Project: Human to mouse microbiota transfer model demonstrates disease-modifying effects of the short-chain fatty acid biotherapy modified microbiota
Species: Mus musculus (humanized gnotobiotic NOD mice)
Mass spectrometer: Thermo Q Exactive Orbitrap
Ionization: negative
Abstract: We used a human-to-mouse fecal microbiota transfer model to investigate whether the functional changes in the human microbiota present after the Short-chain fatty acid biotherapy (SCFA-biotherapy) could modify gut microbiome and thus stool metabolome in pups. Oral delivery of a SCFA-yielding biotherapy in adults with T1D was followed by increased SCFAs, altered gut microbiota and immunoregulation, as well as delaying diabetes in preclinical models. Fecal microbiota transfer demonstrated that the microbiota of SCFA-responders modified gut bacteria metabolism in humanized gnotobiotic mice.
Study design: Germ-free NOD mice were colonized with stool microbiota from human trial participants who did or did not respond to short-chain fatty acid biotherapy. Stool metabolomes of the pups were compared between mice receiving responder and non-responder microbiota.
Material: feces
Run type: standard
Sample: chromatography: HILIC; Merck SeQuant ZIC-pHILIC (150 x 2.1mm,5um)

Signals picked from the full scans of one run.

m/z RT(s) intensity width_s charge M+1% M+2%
872.5696 195 1.6e5 22 - - -
441.2519 195 1.2e5 20 - - -
425.3057 195 9.2e4 9 - - -
367.3568 195 5.6e4 10 - - -
102.9898 195 3.8e4 14 - - -
537.2878 196 7.5e4 6 - - -
90.9712 197 1.6e5 33 - - -
310.1765 197 1.2e5 24 - - -
297.2796 198 1.1e5 21 - - -
185.1055 198 9.3e4 22 - - -
460.3302 198 1.3e5 14 - - -
121.0519 198 1.3e5 6 - - -
159.0666 198 1.1e5 20 - - -
398.2288 198 6.8e4 20 - - -
89.0425 199 8.9e4 18 - - -
145.9835 199 6.9e4 12 - - -
89.0402 199 5.9e4 9 - - -
132.0566 200 1.6e5 6 - - -
381.2302 200 1.1e5 26 - - -
134.0357 200 8.7e4 6 - - -
128.0352 200 6.1e4 10 - - -
96.9598 200 5.2e4 11 - - -
904.5566 201 1.5e5 18 - - -
717.4812 201 1.5e5 21 - - -
249.1495 201 1.3e5 18 - - -
396.2174 201 1.0e5 18 - - -
100.9820 201 8.7e4 30 - - -
329.2699 201 7.7e4 10 - - -
225.0251 201 6.5e4 15 - - -
91.0301 202 9.1e4 7 - - -
96.9773 202 6.1e4 25 - - -
124.0014 202 5.4e4 18 - - -
187.0975 203 2.0e5 18 - - -
398.3270 203 1.7e5 21 - - -
309.2802 203 1.4e5 14 - - -
261.1369 203 1.2e5 16 - - -
307.2281 203 1.0e5 28 - - -
134.8652 203 9.1e4 52 - - -
403.2636 203 7.0e4 13 - - -
570.3086 204 1.6e5 20 - - -
333.2199 204 1.2e5 15 - - -
242.1756 204 1.1e5 22 - - -
263.1288 204 7.9e4 6 - - -
536.2923 204 6.2e4 7 - - -
292.1279 205 1.8e5 15 - - -
315.0937 205 8.8e4 28 - - -
315.0576 206 1.4e5 26 - - -
584.2579 206 1.1e5 18 - - -
164.0352 206 1.0e5 24 - - -
537.2863 206 6.9e4 9 - - -
389.0761 207 1.4e5 26 - - -
132.8677 207 1.2e5 21 - - -
299.0432 207 1.1e5 31 - - -
334.3113 207 9.1e4 22 - - -
127.8972 207 8.9e4 7 - - -
165.0191 207 7.4e4 24 - - -
200.9417 207 6.4e4 18 - - -
293.2113 208 1.7e5 19 - - -
229.2073 208 1.0e5 16 - - -
157.0507 209 1.2e5 9 - - -
255.1965 210 2.1e5 14 - - -
283.3161 210 1.7e5 9 - - -
278.2206 210 1.4e5 20 - - -
189.1043 210 1.1e5 9 - - -
285.1244 210 1.1e5 25 - - -
248.0797 210 1.1e5 22 - - -
209.0849 210 1.1e5 10 - - -
298.2469 210 1.0e5 18 - - -
905.5607 210 9.2e4 24 - - -
283.0419 210 2.0e5 12 - - -
225.1856 210 2.0e5 22 - - -
107.0361 210 1.7e5 6 - - -
299.2590 210 1.7e5 24 - - -
222.1581 210 1.5e5 23 - - -
277.1808 210 1.3e5 25 - - -
313.2385 210 1.3e5 35 - - -
239.2012 210 1.1e5 21 - - -
214.1892 210 1.0e5 18 - - -
111.0562 210 9.5e4 23 - - -
123.0563 210 7.8e4 21 - - -
323.2227 211 2.3e5 21 - - -
583.2552 211 2.3e5 17 - - -
255.1816 211 2.0e5 6 - - -
414.1998 211 1.7e5 24 - - -
91.0220 211 1.5e5 14 - - -
254.2207 211 1.3e5 18 - - -
253.1340 211 1.1e5 18 - - -
129.0556 211 9.3e4 41 - - -
647.2350 211 8.3e4 6 - - -
166.0609 211 8.0e4 7 - - -
280.2643 212 2.3e5 29 - - -
308.2958 212 2.2e5 29 - - -
242.2205 212 1.4e5 21 - - -
277.1443 212 1.4e5 23 - - -
456.8335 212 7.8e4 12 - - -
407.2221 212 7.0e4 13 - - -
195.1390 213 1.5e5 18 - - -
267.2328 213 1.1e5 21 - - -
449.1295 213 9.6e4 8 - - -
144.9648 213 8.8e4 8 - - -
457.1857 213 7.5e4 18 - - -
238.1278 213 7.1e4 26 - - -
356.1710 214 1.2e5 17 - - -
742.4956 214 1.0e5 7 - - -
140.9193 214 7.8e4 15 - - -
192.1156 214 7.0e4 11 - - -
267.1598 214 6.7e4 17 - - -
235.1332 214 5.9e4 12 - - -
167.0200 215 2.2e5 16 - - -
278.2487 215 1.8e5 30 - - -
253.0752 215 1.5e5 21 - - -
352.3217 215 9.9e4 39 - - -
281.2647 215 8.5e4 18 - - -
152.0715 215 6.3e4 11 - - -
225.0436 216 6.4e4 6 - - -
124.0014 216 6.2e4 9 - - -
529.2078 216 5.9e4 8 - - -
271.2276 217 1.7e5 19 - - -
197.1544 217 1.1e5 23 - - -
199.1895 217 9.2e4 5 - - -
127.8971 217 9.1e4 30 - - -
302.2205 217 7.2e4 11 - - -
255.2046 218 1.9e5 8 - - -
183.1389 218 1.6e5 38 - - -
269.1395 218 1.1e5 28 - - -
383.1760 218 5.7e4 5 - - -
309.2981 218 5.3e4 8 - - -
186.1579 219 1.5e5 11 - - -
264.1602 219 1.4e5 25 - - -
115.0399 219 8.4e4 29 - - -
249.1859 219 7.6e4 18 - - -
150.0019 219 4.9e4 12 - - -
445.1135 220 2.2e5 21 - - -
373.0439 220 8.5e4 26 - - -
145.9835 220 8.0e4 28 - - -
377.1080 221 1.5e5 13 - - -
265.1080 221 6.3e4 13 - - -
201.1495 221 5.1e4 6 - - -
303.2331 222 1.1e5 23 - - -
255.1886 222 8.5e4 6 - - -
85.9995 222 5.2e4 6 - - -
100.9885 222 4.0e4 15 - - -
117.0193 222 3.7e4 5 - - -
385.1665 222 8.9e4 26 - - -
532.2558 222 8.5e4 9 - - -
207.1387 222 5.5e4 6 - - -
149.0459 223 1.9e5 12 - - -
175.0618 223 1.3e5 6 - - -
159.0666 223 1.3e5 6 - - -
123.0564 223 1.3e5 6 - - -
91.0301 223 1.2e5 4 - - -
187.1339 223 1.0e5 16 - - -
128.0352 223 7.3e4 16 - - -
788.5437 223 6.5e4 5 - - -
85.0293 223 6.4e4 16 - - -
95.9856 223 6.3e4 9 - - -
187.0615 223 5.8e4 9 - - -
234.1579 224 1.1e5 21 - - -
185.6196 224 5.1e4 7 - - -
205.1234 225 1.7e5 9 - - -
285.1125 225 8.7e4 6 - - -
255.1970 225 7.0e4 6 - - -
251.1651 225 6.5e4 19 - - -
209.1546 227 1.6e5 18 - - -
269.1757 227 1.2e5 22 - - -
100.0848 227 9.2e4 20 - - -
710.2161 227 7.3e4 12 - - -
688.2345 227 6.6e4 8 - - -
157.1057 228 1.7e5 9 - - -
542.2496 228 1.2e5 10 - - -
560.2633 228 9.4e4 7 - - -
225.0433 228 5.3e4 7 - - -
145.0510 229 2.2e5 6 - - -
604.2541 229 2.2e5 13 - - -
215.1287 229 2.2e5 17 - - -
371.2433 229 2.1e5 13 - - -
496.2731 229 1.4e5 22 - - -
742.4978 229 9.3e4 16 - - -
522.2722 229 7.6e4 12 - - -
143.0711 229 4.7e4 11 - - -
817.2568 230 1.1e5 11 - - -
124.5733 230 9.5e4 7 - - -
213.1495 231 1.4e5 25 - - -
216.1028 231 1.3e5 16 - - -
626.2342 231 1.3e5 16 - - -
158.1197 231 9.5e4 9 - - -
199.0974 231 6.5e4 6 - - -
85.9994 231 5.6e4 8 - - -
194.0821 232 9.2e4 7 - - -
536.2928 232 7.5e4 16 - - -
157.1020 233 1.5e5 12 - - -
198.0593 233 1.1e5 10 - - -
270.2072 233 9.7e4 13 - - -
191.1078 233 6.8e4 6 - - -
537.2869 234 1.1e5 14 - - -
168.0499 234 8.4e4 23 - - -
627.2390 234 7.3e4 13 - - -
255.1025 234 1.0e5 11 - - -
997.5826 235 1.2e5 12 - - -
96.9773 235 9.1e4 31 - - -
